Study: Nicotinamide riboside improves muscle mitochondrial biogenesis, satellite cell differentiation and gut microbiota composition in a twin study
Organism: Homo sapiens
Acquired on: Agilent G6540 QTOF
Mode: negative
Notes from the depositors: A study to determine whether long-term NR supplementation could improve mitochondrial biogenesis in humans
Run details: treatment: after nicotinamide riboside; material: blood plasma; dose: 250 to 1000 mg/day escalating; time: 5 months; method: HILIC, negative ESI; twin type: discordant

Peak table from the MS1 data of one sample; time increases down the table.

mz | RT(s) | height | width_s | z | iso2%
430.995 | 89 | 1.2e3 | 55 | - | -
242.989 | 89 | 1.1e3 | 16 | - | -
587.003 | 89 | 1.1e3 | 22 | - | -
316.998 | 89 | 1.0e3 | 6 | - | -
642.995 | 89 | 1.0e3 | 10 | - | -
623.004 | 89 | 9.9e2 | 5 | - | -
951.004 | 89 | 9.7e2 | 7 | - | -
745.000 | 89 | 9.4e2 | 20 | - | -
292.987 | 89 | 9.2e2 | 4 | - | -
804.997 | 89 | 9.1e2 | 8 | - | -
801.004 | 89 | 9.0e2 | 23 | - | -
622.999 | 89 | 1.3e3 | 49 | - | -
574.999 | 89 | 1.2e3 | 19 | - | -
746.998 | 89 | 1.1e3 | 4 | - | -
661.004 | 89 | 1.1e3 | 13 | - | -
691.003 | 89 | 1.1e3 | 19 | - | -
695.001 | 89 | 1.0e3 | 32 | - | -
885.009 | 89 | 8.8e2 | 27 | - | -
452.997 | 90 | 1.3e3 | 23 | - | -
512.998 | 90 | 1.3e3 | 52 | - | -
370.995 | 90 | 1.2e3 | 36 | - | -
258.999 | 90 | 1.2e3 | 15 | - | -
610.998 | 90 | 1.1e3 | 64 | - | -
429.000 | 90 | 1.0e3 | 11 | - | -
877.011 | 90 | 9.6e2 | 28 | - | -
476.996 | 90 | 1.3e3 | 13 | - | -
499.000 | 90 | 1.3e3 | 8 | - | -
727.004 | 90 | 1.1e3 | 29 | - | -
600.255 | 90 | 1.1e3 | 2 | - | -
715.001 | 90 | 1.1e3 | 7 | - | -
348.999 | 90 | 1.0e3 | 8 | - | -
442.990 | 90 | 1.0e3 | 18 | - | -
653.007 | 90 | 9.7e2 | 6 | - | -
78.919 | 90 | 9.5e2 | 4 | - | -
638.998 | 90 | 9.5e2 | 12 | - | -
815.012 | 90 | 9.3e2 | 3 | - | -
881.008 | 90 | 8.9e2 | 18 | - | -
228.992 | 91 | 1.4e3 | 11 | - | -
538.995 | 91 | 1.3e3 | 48 | - | -
560.998 | 91 | 1.1e3 | 26 | - | -
222.765 | 91 | 1.0e3 | 4 | - | -
873.008 | 91 | 9.2e2 | 31 | - | -
857.004 | 91 | 8.9e2 | 12 | - | -
650.998 | 92 | 1.1e3 | 9 | - | -
682.999 | 92 | 1.1e3 | 35 | - | -
412.995 | 92 | 9.6e2 | 7 | - | -
945.009 | 92 | 9.0e2 | 5 | - | -
392.993 | 92 | 1.2e3 | 6 | - | -
180.990 | 92 | 1.2e3 | 15 | - | -
481.003 | 92 | 1.1e3 | 3 | - | -
625.001 | 92 | 1.0e3 | 24 | - | -
543.001 | 92 | 9.9e2 | 9 | - | -
272.991 | 92 | 9.3e2 | 4 | - | -
666.995 | 92 | 9.2e2 | 8 | - | -
757.008 | 92 | 8.8e2 | 15 | - | -
827.008 | 92 | 8.8e2 | 15 | - | -
765.003 | 93 | 1.1e3 | 62 | - | -
418.999 | 93 | 9.3e2 | 8 | - | -
240.992 | 93 | 9.1e2 | 9 | - | -
412.998 | 93 | 8.8e2 | 9 | - | -
450.993 | 93 | 1.4e3 | 25 | - | -
314.991 | 93 | 1.2e3 | 9 | - | -
288.994 | 93 | 1.2e3 | 7 | - | -
113.989 | 93 | 9.5e2 | 21 | - | -
664.999 | 93 | 9.0e2 | 3 | - | -
573.003 | 93 | 8.8e2 | 8 | - | -
552.991 | 94 | 1.1e3 | 4 | - | -
492.999 | 94 | 1.0e3 | 12 | - | -
157.011 | 94 | 9.8e2 | 4 | - | -
468.993 | 95 | 1.4e3 | 9 | - | -
382.995 | 95 | 1.0e3 | 8 | - | -
570.995 | 95 | 9.8e2 | 6 | - | -
279.039 | 95 | 1.4e3 | 3 | - | -
472.994 | 95 | 1.2e3 | 2 | - | -
286.990 | 95 | 8.8e2 | 9 | - | -
316.988 | 96 | 1.3e3 | 7 | - | -
647.005 | 96 | 1.2e3 | 27 | - | -
290.988 | 96 | 1.0e3 | 7 | - | -
783.001 | 96 | 9.3e2 | 28 | - | -
534.995 | 97 | 1.2e3 | 17 | - | -
502.995 | 97 | 1.1e3 | 9 | - | -
426.989 | 97 | 9.7e2 | 12 | - | -
806.999 | 97 | 8.9e2 | 7 | - | -
372.996 | 97 | 1.4e3 | 40 | - | -
446.992 | 97 | 1.2e3 | 4 | - | -
506.995 | 97 | 1.1e3 | 23 | - | -
628.992 | 97 | 1.0e3 | 7 | - | -
626.996 | 97 | 9.4e2 | 16 | - | -
520.991 | 97 | 9.3e2 | 4 | - | -
650.996 | 97 | 9.0e2 | 4 | - | -
336.991 | 98 | 1.4e3 | 14 | - | -
495.003 | 98 | 1.1e3 | 5 | - | -
817.006 | 98 | 1.1e3 | 21 | - | -
713.011 | 98 | 1.0e3 | 9 | - | -
304.992 | 98 | 9.7e2 | 7 | - | -
609.008 | 98 | 9.7e2 | 4 | - | -
384.998 | 98 | 9.0e2 | 12 | - | -
530.993 | 98 | 1.3e3 | 9 | - | -
352.997 | 98 | 9.5e2 | 3 | - | -
649.000 | 99 | 1.1e3 | 19 | - | -
630.996 | 100 | 1.1e3 | 10 | - | -
500.993 | 100 | 1.1e3 | 12 | - | -
428.993 | 100 | 1.1e3 | 10 | - | -
643.002 | 100 | 1.0e3 | 32 | - | -
544.994 | 100 | 1.2e3 | 9 | - | -
593.001 | 100 | 1.2e3 | 28 | - | -
584.998 | 100 | 1.1e3 | 43 | - | -
414.997 | 100 | 1.1e3 | 23 | - | -
775.004 | 100 | 1.0e3 | 43 | - | -
823.002 | 100 | 8.8e2 | 20 | - | -
537.002 | 101 | 1.2e3 | 9 | - | -
563.001 | 101 | 1.2e3 | 10 | - | -
549.003 | 101 | 1.1e3 | 5 | - | -
658.998 | 101 | 1.0e3 | 25 | - | -
362.992 | 101 | 1.0e3 | 9 | - | -
216.993 | 101 | 9.9e2 | 8 | - | -
410.994 | 101 | 8.9e2 | 15 | - | -
438.996 | 101 | 1.2e3 | 25 | - | -
556.997 | 101 | 1.2e3 | 43 | - | -
498.996 | 101 | 1.2e3 | 18 | - | -
388.997 | 101 | 1.1e3 | 4 | - | -
447.000 | 101 | 1.1e3 | 6 | - | -
546.996 | 101 | 1.0e3 | 7 | - | -
591.003 | 101 | 1.0e3 | 6 | - | -
793.002 | 101 | 1.0e3 | 30 | - | -
346.997 | 101 | 9.9e2 | 18 | - | -
690.997 | 101 | 9.8e2 | 10 | - | -
296.997 | 102 | 1.4e3 | 24 | - | -
400.994 | 102 | 1.2e3 | 12 | - | -
719.003 | 102 | 1.0e3 | 26 | - | -
683.003 | 102 | 9.8e2 | 12 | - | -
364.996 | 102 | 9.5e2 | 16 | - | -
728.997 | 102 | 9.3e2 | 9 | - | -
314.987 | 102 | 8.9e2 | 6 | - | -
478.994 | 103 | 1.3e3 | 42 | - | -
588.993 | 103 | 1.1e3 | 11 | - | -
715.004 | 103 | 1.0e3 | 23 | - | -
735.000 | 103 | 9.5e2 | 38 | - | -
695.007 | 103 | 9.5e2 | 4 | - | -
492.994 | 103 | 9.5e2 | 7 | - | -
670.998 | 103 | 9.2e2 | 10 | - | -
855.007 | 103 | 9.1e2 | 7 | - | -
476.279 | 103 | 1.2e3 | 6 | - | -
322.992 | 104 | 1.2e3 | 15 | - | -
592.994 | 104 | 9.7e2 | 8 | - | -
291.002 | 104 | 9.1e2 | 9 | - | -
701.007 | 104 | 1.1e3 | 10 | - | -
639.003 | 104 | 9.7e2 | 7 | - | -
496.996 | 104 | 9.3e2 | 9 | - | -
418.989 | 105 | 1.2e3 | 4 | - | -
651.004 | 105 | 1.1e3 | 9 | - | -
531.001 | 106 | 1.1e3 | 10 | - | -
540.990 | 106 | 1.1e3 | 5 | - | -
526.992 | 106 | 9.5e2 | 6 | - | -
394.988 | 106 | 1.4e3 | 18 | - | -
648.997 | 106 | 1.3e3 | 42 | - | -
570.997 | 106 | 1.2e3 | 32 | - | -
256.987 | 106 | 1.0e3 | 12 | - | -
785.003 | 106 | 1.0e3 | 29 | - | -
476.991 | 107 | 1.4e3 | 51 | - | -
444.999 | 107 | 1.2e3 | 5 | - | -
392.993 | 107 | 1.0e3 | 7 | - | -
631.004 | 107 | 9.6e2 | 7 | - | -
547.001 | 107 | 9.3e2 | 5 | - | -
703.009 | 107 | 9.3e2 | 7 | - | -
424.994 | 108 | 1.2e3 | 10 | - | -
428.995 | 108 | 1.1e3 | 10 | - | -
334.994 | 108 | 1.1e3 | 14 | - | -
442.993 | 108 | 1.0e3 | 24 | - | -
629.003 | 108 | 9.8e2 | 18 | - | -
769.004 | 108 | 9.3e2 | 39 | - | -
488.995 | 108 | 1.2e3 | 18 | - | -
549.003 | 108 | 1.1e3 | 6 | - | -
493.001 | 108 | 1.1e3 | 10 | - | -
723.009 | 108 | 1.0e3 | 5 | - | -
354.991 | 108 | 1.0e3 | 13 | - | -
725.003 | 108 | 1.0e3 | 44 | - | -
732.996 | 108 | 9.9e2 | 14 | - | -
865.001 | 108 | 9.0e2 | 38 | - | -
771.008 | 108 | 8.9e2 | 31 | - | -
418.994 | 109 | 1.2e3 | 17 | - | -
458.992 | 109 | 1.2e3 | 17 | - | -
558.997 | 109 | 1.1e3 | 13 | - | -
787.002 | 109 | 9.6e2 | 30 | - | -
612.993 | 109 | 9.4e2 | 5 | - | -
591.000 | 109 | 1.2e3 | 13 | - | -
626.999 | 109 | 1.0e3 | 34 | - | -
378.995 | 109 | 9.6e2 | 11 | - | -
462.996 | 109 | 9.5e2 | 16 | - | -
797.005 | 110 | 1.1e3 | 85 | - | -
348.994 | 110 | 1.0e3 | 29 | - | -
826.999 | 110 | 9.6e2 | 10 | - | -
739.002 | 110 | 9.5e2 | 15 | - | -
288.994 | 110 | 9.0e2 | 11 | - | -
602.999 | 111 | 1.3e3 | 18 | - | -
598.996 | 111 | 1.2e3 | 39 | - | -
659.004 | 111 | 1.1e3 | 4 | - | -
582.998 | 111 | 1.1e3 | 24 | - | -
747.005 | 111 | 1.0e3 | 11 | - | -
574.996 | 111 | 9.9e2 | 28 | - | -
479.000 | 111 | 9.3e2 | 4 | - | -
670.997 | 111 | 8.9e2 | 17 | - | -
458.988 | 111 | 1.4e3 | 2 | - | -
502.997 | 111 | 1.4e3 | 67 | - | -
226.994 | 111 | 1.3e3 | 23 | - | -
436.995 | 111 | 1.3e3 | 38 | - | -
683.001 | 111 | 1.2e3 | 21 | - | -
382.996 | 111 | 1.2e3 | 28 | - | -
721.004 | 111 | 9.8e2 | 35 | - | -
621.000 | 111 | 9.4e2 | 15 | - | -
197.006 | 111 | 9.2e2 | 5 | - | -
795.000 | 111 | 8.9e2 | 21 | - | -
364.992 | 111 | 8.9e2 | 3 | - | -
314.992 | 112 | 1.3e3 | 28 | - | -
341.000 | 112 | 1.2e3 | 5 | - | -
448.994 | 112 | 1.2e3 | 10 | - | -
530.993 | 112 | 1.1e3 | 5 | - | -
406.996 | 112 | 1.1e3 | 9 | - | -
595.005 | 112 | 1.1e3 | 6 | - | -
526.998 | 112 | 1.1e3 | 27 | - | -
811.007 | 112 | 1.0e3 | 18 | - | -
352.995 | 112 | 9.2e2 | 6 | - | -
398.991 | 112 | 9.2e2 | 4 | - | -
416.998 | 112 | 1.4e3 | 18 | - | -
499.000 | 112 | 1.3e3 | 6 | - | -
306.996 | 112 | 1.3e3 | 70 | - | -
446.992 | 112 | 1.3e3 | 6 | - | -
515.002 | 112 | 1.2e3 | 13 | - | -
230.988 | 112 | 1.2e3 | 37 | - | -
632.997 | 112 | 1.2e3 | 21 | - | -
334.993 | 112 | 1.2e3 | 7 | - | -
651.000 | 112 | 1.1e3 | 4 | - | -
342.987 | 112 | 1.1e3 | 7 | - | -
392.988 | 112 | 1.1e3 | 23 | - | -
87.009 | 112 | 1.1e3 | 6 | - | -
410.995 | 112 | 1.0e3 | 8 | - | -
360.999 | 112 | 9.5e2 | 12 | - | -
760.998 | 112 | 9.3e2 | 17 | - | -
707.000 | 112 | 9.2e2 | 39 | - | -
685.004 | 112 | 8.8e2 | 7 | - | -
368.993 | 113 | 1.3e3 | 6 | - | -
454.998 | 113 | 1.2e3 | 62 | - | -
552.998 | 113 | 1.2e3 | 29 | - | -
657.000 | 113 | 1.2e3 | 63 | - | -
256.986 | 113 | 1.1e3 | 9 | - | -
508.994 | 113 | 1.1e3 | 22 | - | -
292.989 | 113 | 1.1e3 | 28 | - | -
347.000 | 113 | 1.1e3 | 10 | - | -
250.992 | 113 | 1.0e3 | 10 | - | -
448.999 | 113 | 8.9e2 | 12 | - | -
805.010 | 113 | 8.8e2 | 18 | - | -
675.000 | 114 | 1.2e3 | 33 | - | -
470.991 | 114 | 1.1e3 | 12 | - | -
781.000 | 114 | 1.1e3 | 5 | - | -
560.997 | 114 | 1.1e3 | 12 | - | -
529.000 | 114 | 9.7e2 | 25 | - | -
745.004 | 114 | 9.2e2 | 14 | - | -
691.008 | 114 | 9.0e2 | 5 | - | -
815.003 | 114 | 9.0e2 | 14 | - | -
119.036 | 114 | 9.0e2 | 6 | - | -
498.263 | 114 | 1.2e3 | 4 | - | -
468.998 | 114 | 1.2e3 | 22 | - | -
562.996 | 114 | 1.2e3 | 10 | - | -
549.005 | 114 | 1.0e3 | 8 | - | -
402.993 | 114 | 9.0e2 | 11 | - | -
154.995 | 114 | 8.9e2 | 8 | - | -
318.984 | 115 | 1.2e3 | 4 | - | -
412.993 | 115 | 1.2e3 | 15 | - | -
362.992 | 115 | 1.1e3 | 6 | - | -
616.998 | 115 | 1.1e3 | 24 | - | -
606.993 | 115 | 9.3e2 | 5 | - | -
406.993 | 115 | 1.4e3 | 15 | - | -
678.998 | 115 | 1.1e3 | 33 | - | -
290.993 | 115 | 1.1e3 | 5 | - | -
630.997 | 115 | 1.0e3 | 10 | - | -
737.000 | 115 | 9.5e2 | 10 | - | -
749.001 | 115 | 9.3e2 | 38 | - | -
809.003 | 115 | 9.3e2 | 32 | - | -
482.996 | 116 | 1.3e3 | 34 | - | -
513.001 | 116 | 1.1e3 | 5 | - | -
398.997 | 116 | 1.1e3 | 17 | - | -
791.010 | 116 | 1.0e3 | 18 | - | -
677.002 | 116 | 1.0e3 | 17 | - | -
516.993 | 116 | 9.8e2 | 6 | - | -
639.003 | 116 | 9.0e2 | 7 | - | -
336.993 | 117 | 1.3e3 | 15 | - | -
654.999 | 117 | 1.1e3 | 89 | - | -
446.994 | 117 | 1.0e3 | 4 | - | -
753.006 | 117 | 9.7e2 | 26 | - | -
492.994 | 117 | 9.6e2 | 6 | - | -
312.992 | 117 | 8.9e2 | 17 | - | -
426.988 | 117 | 1.3e3 | 25 | - | -
666.999 | 117 | 1.1e3 | 12 | - | -
424.988 | 117 | 1.0e3 | 10 | - | -
771.003 | 117 | 9.1e2 | 7 | - | -
684.993 | 117 | 9.0e2 | 10 | - | -
659.001 | 118 | 1.4e3 | 68 | - | -
438.993 | 118 | 1.3e3 | 68 | - | -
464.997 | 118 | 1.2e3 | 3 | - | -
368.988 | 118 | 1.2e3 | 9 | - | -
354.997 | 118 | 1.0e3 | 3 | - | -
474.993 | 118 | 9.9e2 | 35 | - | -
699.004 | 118 | 9.9e2 | 29 | - | -
544.999 | 118 | 9.5e2 | 4 | - | -
612.995 | 118 | 9.3e2 | 5 | - | -
542.995 | 118 | 8.8e2 | 11 | - | -
568.995 | 119 | 1.2e3 | 9 | - | -
564.999 | 119 | 1.1e3 | 7 | - | -
340.999 | 119 | 1.1e3 | 26 | - | -
592.999 | 119 | 1.1e3 | 19 | 1 | 96
296.998 | 119 | 1.0e3 | 6 | - | -
236.980 | 119 | 9.9e2 | 24 | - | -
789.005 | 119 | 9.1e2 | 62 | - | -
480.993 | 119 | 1.1e3 | 13 | - | -
402.996 | 119 | 1.1e3 | 16 | - | -
316.990 | 119 | 1.1e3 | 12 | - | -
461.001 | 119 | 9.8e2 | 10 | - | -
506.996 | 120 | 1.3e3 | 12 | - | -
530.995 | 120 | 1.2e3 | 8 | - | -
634.992 | 120 | 1.1e3 | 10 | - | -
494.989 | 120 | 9.3e2 | 4 | - | -
778.998 | 120 | 9.1e2 | 18 | - | -
631.000 | 120 | 1.2e3 | 44 | - | -
582.995 | 120 | 9.9e2 | 33 | - | -
701.005 | 120 | 9.8e2 | 7 | - | -
697.002 | 120 | 9.1e2 | 20 | - | -
792.998 | 120 | 8.8e2 | 13 | - | -
366.992 | 120 | 8.8e2 | 9 | - | -
259.001 | 121 | 1.3e3 | 6 | - | -
540.997 | 121 | 1.2e3 | 14 | - | -
751.002 | 121 | 1.0e3 | 15 | - | -
364.988 | 121 | 1.0e3 | 4 | - | -
556.991 | 121 | 9.1e2 | 11 | - | -
721.006 | 121 | 9.0e2 | 9 | - | -
400.993 | 122 | 1.4e3 | 58 | - | -
338.997 | 122 | 1.2e3 | 10 | - | -
715.008 | 122 | 9.9e2 | 4 | - | -
496.994 | 122 | 9.5e2 | 14 | - | -
450.994 | 122 | 1.2e3 | 10 | - | -
346.994 | 122 | 9.4e2 | 12 | - | -
470.997 | 122 | 9.4e2 | 9 | - | -
290.998 | 122 | 9.3e2 | 8 | - | -
465.249 | 122 | 9.2e2 | 4 | - | -
638.994 | 123 | 1.2e3 | 22 | - | -
601.002 | 123 | 9.9e2 | 12 | - | -
681.006 | 123 | 9.8e2 | 5 | - | -
943.009 | 123 | 9.4e2 | 24 | - | -
571.001 | 123 | 9.3e2 | 4 | - | -
580.996 | 123 | 1.1e3 | 20 | - | -
384.988 | 123 | 9.3e2 | 5 | - | -
280.987 | 123 | 9.3e2 | 6 | - | -
298.995 | 123 | 9.2e2 | 5 | - | -
801.002 | 123 | 8.8e2 | 30 | - | -
504.998 | 124 | 1.2e3 | 6 | - | -
661.002 | 124 | 1.1e3 | 29 | - | -
744.993 | 124 | 9.6e2 | 16 | - | -
538.994 | 125 | 1.2e3 | 60 | - | -
715.000 | 125 | 1.1e3 | 62 | - | -
378.996 | 125 | 9.8e2 | 14 | - | -
274.995 | 125 | 9.3e2 | 12 | - | -
652.992 | 125 | 9.2e2 | 9 | - | -
553.000 | 125 | 9.1e2 | 9 | - | -
304.992 | 125 | 9.1e2 | 12 | - | -
446.999 | 125 | 1.3e3 | 7 | - | -
418.988 | 125 | 1.3e3 | 9 | - | -
620.995 | 125 | 9.6e2 | 3 | - | -
382.992 | 126 | 1.2e3 | 12 | - | -
352.990 | 126 | 9.8e2 | 32 | - | -
336.992 | 126 | 1.2e3 | 7 | - | -
584.993 | 126 | 1.2e3 | 17 | - | -
404.998 | 126 | 9.8e2 | 10 | - | -
662.994 | 126 | 9.4e2 | 4 | - | -
731.003 | 126 | 9.3e2 | 22 | - | -
594.994 | 126 | 9.2e2 | 9 | - | -
629.005 | 127 | 9.9e2 | 13 | - | -
434.990 | 127 | 9.3e2 | 9 | - | -
575.004 | 127 | 9.2e2 | 9 | - | -
298.999 | 127 | 9.2e2 | 4 | - | -
734.994 | 127 | 9.1e2 | 8 | - | -
510.998 | 127 | 8.9e2 | 3 | - | -
558.998 | 128 | 1.3e3 | 46 | - | -
549.000 | 128 | 1.0e3 | 13 | - | -
625.000 | 128 | 1.0e3 | 32 | - | -
480.998 | 128 | 9.8e2 | 7 | - | -
286.977 | 128 | 9.4e2 | 5 | - | -
545.006 | 128 | 8.9e2 | 6 | - | -
414.995 | 128 | 1.1e3 | 29 | - | -
524.993 | 128 | 9.9e2 | 13 | - | -
827.002 | 128 | 9.9e2 | 11 | - | -
564.993 | 128 | 9.8e2 | 32 | - | -
536.991 | 128 | 8.8e2 | 7 | - | -
492.996 | 129 | 1.3e3 | 40 | - | -
428.995 | 129 | 1.1e3 | 23 | - | -
346.997 | 129 | 1.0e3 | 5 | - | -
751.011 | 129 | 9.8e2 | 5 | - | -
490.995 | 130 | 1.4e3 | 27 | - | -
354.991 | 130 | 1.2e3 | 23 | - | -
484.997 | 130 | 1.2e3 | 61 | - | -
576.996 | 130 | 1.1e3 | 31 | - | -
334.992 | 130 | 1.1e3 | 13 | - | -
